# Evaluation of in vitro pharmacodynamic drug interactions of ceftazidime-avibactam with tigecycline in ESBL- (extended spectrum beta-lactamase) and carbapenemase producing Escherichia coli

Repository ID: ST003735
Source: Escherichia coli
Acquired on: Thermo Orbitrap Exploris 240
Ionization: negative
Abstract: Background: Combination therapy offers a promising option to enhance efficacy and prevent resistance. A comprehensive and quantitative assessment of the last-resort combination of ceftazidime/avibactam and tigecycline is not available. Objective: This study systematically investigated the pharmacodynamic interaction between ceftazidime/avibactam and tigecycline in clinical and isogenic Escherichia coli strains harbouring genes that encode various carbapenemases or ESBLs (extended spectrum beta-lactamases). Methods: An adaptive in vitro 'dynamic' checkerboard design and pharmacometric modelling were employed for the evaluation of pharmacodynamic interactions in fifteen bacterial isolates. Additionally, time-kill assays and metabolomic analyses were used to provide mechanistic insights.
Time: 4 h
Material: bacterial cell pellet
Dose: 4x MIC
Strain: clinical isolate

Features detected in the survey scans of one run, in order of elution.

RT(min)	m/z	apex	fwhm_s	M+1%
0.84	261.150	7.1e5	4	-
0.84	763.512	3.6e5	4	-
0.84	247.171	3.2e5	5	-
0.84	419.266	3.1e5	5	-
0.84	387.276	3.1e5	4	-
0.84	271.192	3.0e5	5	-
0.84	319.177	2.4e5	5	-
0.85	271.228	2.0e6	4	23
0.85	285.244	6.9e5	5	-
0.85	311.223	6.7e5	4	-
0.85	97.066	6.6e5	6	-
0.85	223.134	6.4e5	4	-
0.85	267.197	5.5e5	4	-
0.85	247.192	5.5e5	4	-
0.85	137.061	4.8e5	3	-
0.85	287.187	4.8e5	7	-
0.85	111.045	4.6e5	3	-
0.85	251.129	4.4e5	4	-
0.85	305.197	3.9e5	4	-
0.85	487.364	3.5e5	3	-
0.85	291.218	2.5e5	3	-
0.86	183.139	1.7e6	4	-
0.86	311.187	1.6e6	3	-
0.86	241.108	1.5e6	3	-
0.86	305.161	1.3e6	4	14
0.86	241.181	1.2e6	3	-
0.86	249.150	1.2e6	3	-
0.86	363.203	1.1e6	5	-
0.86	99.045	1.0e6	4	-
0.86	257.212	1.0e6	4	-
0.86	224.166	9.3e5	3	-
0.86	243.197	8.6e5	3	-
0.86	253.181	7.6e5	4	-
0.86	317.161	7.1e5	6	-
0.86	283.192	7.0e5	3	-
0.86	321.156	6.6e5	4	-
0.86	195.103	6.1e5	3	-
0.86	299.150	6.0e5	6	-
0.86	277.145	5.5e5	3	-
0.86	325.239	5.4e5	7	-
0.86	259.155	4.9e5	3	-
0.86	421.245	4.8e5	5	-
0.86	95.050	4.7e5	3	-
0.86	257.140	4.3e5	4	-
0.86	362.292	4.3e5	3	-
0.86	321.192	4.1e5	4	-
0.86	87.009	3.8e5	4	-
0.86	275.150	3.6e5	3	-
0.86	243.124	3.6e5	6	-
0.86	207.139	3.5e5	3	-
0.86	139.077	3.2e5	6	-
0.86	233.176	3.0e5	2	-
0.86	279.161	3.0e5	2	-
0.86	291.145	3.0e5	3	-
0.86	285.207	2.9e5	5	-
0.86	315.197	2.9e5	4	-
0.86	331.177	2.9e5	3	-
0.86	391.198	2.7e5	4	-
0.86	317.212	2.6e5	2	-
0.86	257.176	2.5e5	2	-
0.87	169.124	1.4e6	3	-
0.87	227.166	1.3e6	3	-
0.87	269.140	1.3e6	4	-
0.87	236.106	1.0e6	2	-
0.87	379.198	8.0e5	4	-
0.87	333.156	6.9e5	3	-
0.87	229.181	6.0e5	4	-
0.87	289.166	4.6e5	7	-
0.87	297.171	4.4e5	3	-
0.87	229.145	4.4e5	6	-
0.87	281.176	4.3e5	4	-
0.87	269.176	3.8e5	11	-
0.87	325.166	2.4e5	4	-
0.87	327.218	2.4e5	6	-
0.87	232.978	2.1e5	4	-
0.87	267.160	2.0e5	3	-
0.87	243.160	1.8e5	4	-
0.88	424.248	2.0e6	2	-
0.88	209.155	2.0e6	3	12
0.88	143.108	1.8e6	3	-
0.88	523.304	1.7e6	3	32
0.88	155.108	1.2e6	4	-
0.88	263.129	6.9e5	3	-
0.88	78.057	6.3e5	3	-
0.88	348.276	4.9e5	3	-
0.88	215.165	4.9e5	4	-
0.88	241.145	4.8e5	6	-
0.88	201.113	3.5e5	3	-
0.88	266.078	3.2e5	5	-
0.88	173.119	3.0e5	3	-
0.88	270.208	2.7e5	3	-
0.88	261.135	1.9e5	4	-
0.88	121.030	1.6e5	16	-
0.89	416.375	4.4e5	2	-
0.89	165.023	3.5e5	17	-
0.89	632.429	2.4e5	5	-
0.89	434.760	1.4e5	3	-
0.89	259.109	1.4e5	6	-
0.89	427.752	1.4e5	4	-
0.89	159.103	1.1e5	4	-
0.90	660.461	2.1e6	8	40
0.90	674.476	1.7e6	8	45
0.90	634.445	9.1e5	7	37
0.90	686.476	8.3e5	7	48
0.90	76.500	5.7e5	3	-
0.90	186.114	1.8e5	2	-
0.90	133.014	1.5e5	6	-
0.90	169.098	1.4e5	7	-
0.91	676.493	1.4e6	7	48
0.91	700.492	1.3e6	8	45
0.91	78.057	1.1e6	5	-
0.91	648.461	6.8e5	6	45
0.91	83.058	4.2e5	7	-
0.91	79.391	2.0e5	6	-
0.91	76.611	1.8e5	6	-
0.91	217.003	1.4e5	6	-
0.91	123.902	1.4e5	6	-
0.91	82.505	1.2e5	6	-
0.91	420.745	1.0e5	3	-
0.91	646.445	9.3e4	4	-
0.91	102.056	8.5e4	13	-
0.92	201.026	3.8e5	7	-
0.92	191.020	2.3e5	7	-
0.92	73.609	2.1e5	6	-
0.92	80.948	1.5e5	6	-
0.92	535.546	1.1e5	4	-
0.92	306.077	1.0e5	5	-
0.92	134.866	1.0e5	27	-
0.92	137.105	8.4e4	24	-
0.94	76.500	5.7e5	4	-
0.94	79.615	4.6e5	4	-
0.94	78.169	3.3e5	6	-
0.94	84.616	1.6e5	6	-
0.94	79.726	1.5e5	6	-
0.94	60.018	1.2e5	6	-
0.95	756.554	1.0e6	8	41
0.95	702.476	1.7e5	4	-
0.95	415.307	1.2e5	19	-
0.95	81.172	9.4e4	5	-
0.95	166.984	9.3e4	9	-
0.95	390.181	9.2e4	6	-
0.96	845.658	1.4e5	7	52
0.96	745.558	1.3e5	5	-
0.97	340.188	5.7e5	6	18
0.97	249.136	2.6e5	9	-
0.97	403.184	1.6e5	7	-
0.98	61.018	2.3e6	6	-
0.98	141.017	7.6e5	36	-
0.98	376.165	4.3e5	6	22
0.98	156.991	2.2e5	25	-
0.98	243.172	1.9e5	6	-
0.99	633.655	8.0e4	4	-
1.00	661.687	1.2e5	7	-
1.00	136.863	9.7e4	3	-
1.03	703.733	1.1e5	8	56
1.04	745.781	1.0e5	7	50
1.07	61.018	2.2e6	2	-
1.07	230.983	8.4e4	12	-
1.09	61.018	2.3e6	7	-
1.09	134.895	1.3e6	14	-
1.09	135.895	1.5e5	11	-
1.13	136.892	4.2e5	15	-
1.14	133.992	9.8e4	22	-
1.15	158.939	9.4e4	16	-
1.17	167.837	5.7e5	7	-
1.19	159.068	1.8e5	5	-
1.20	158.127	8.6e5	4	-
1.20	111.020	7.8e5	3	-
1.21	169.834	5.8e5	9	-
1.21	352.214	3.3e5	27	-
1.21	194.906	2.3e5	11	-
1.21	338.198	8.7e4	12	-
1.22	171.832	2.2e5	7	-
1.23	160.936	8.3e4	9	-
1.24	129.056	4.9e5	9	-
1.25	328.169	1.3e5	17	-
1.26	61.018	2.0e6	3	-
1.26	213.150	4.0e5	9	-
1.26	239.126	1.9e5	4	-
1.26	678.499	8.5e4	6	-
1.27	172.958	7.2e5	11	-
1.27	66.010	5.3e5	3	-
1.27	97.041	4.6e5	4	-
1.27	196.995	3.9e5	13	-
1.27	253.112	3.5e5	4	-
1.27	249.150	2.4e5	7	-
1.27	363.185	1.1e5	4	-
1.27	234.922	1.1e5	12	-
1.27	649.465	9.9e4	4	-
1.27	106.026	9.5e4	4	-
1.27	157.096	8.6e4	3	-
1.28	165.056	2.0e6	12	-
1.28	78.057	3.9e5	14	-
1.28	672.957	2.4e5	21	-
1.28	130.944	2.3e5	11	-
1.28	76.500	1.8e5	11	-
1.28	582.380	1.1e5	9	-
1.28	121.029	1.0e5	17	-
1.28	102.064	9.0e4	14	-
1.29	292.892	3.1e5	11	-
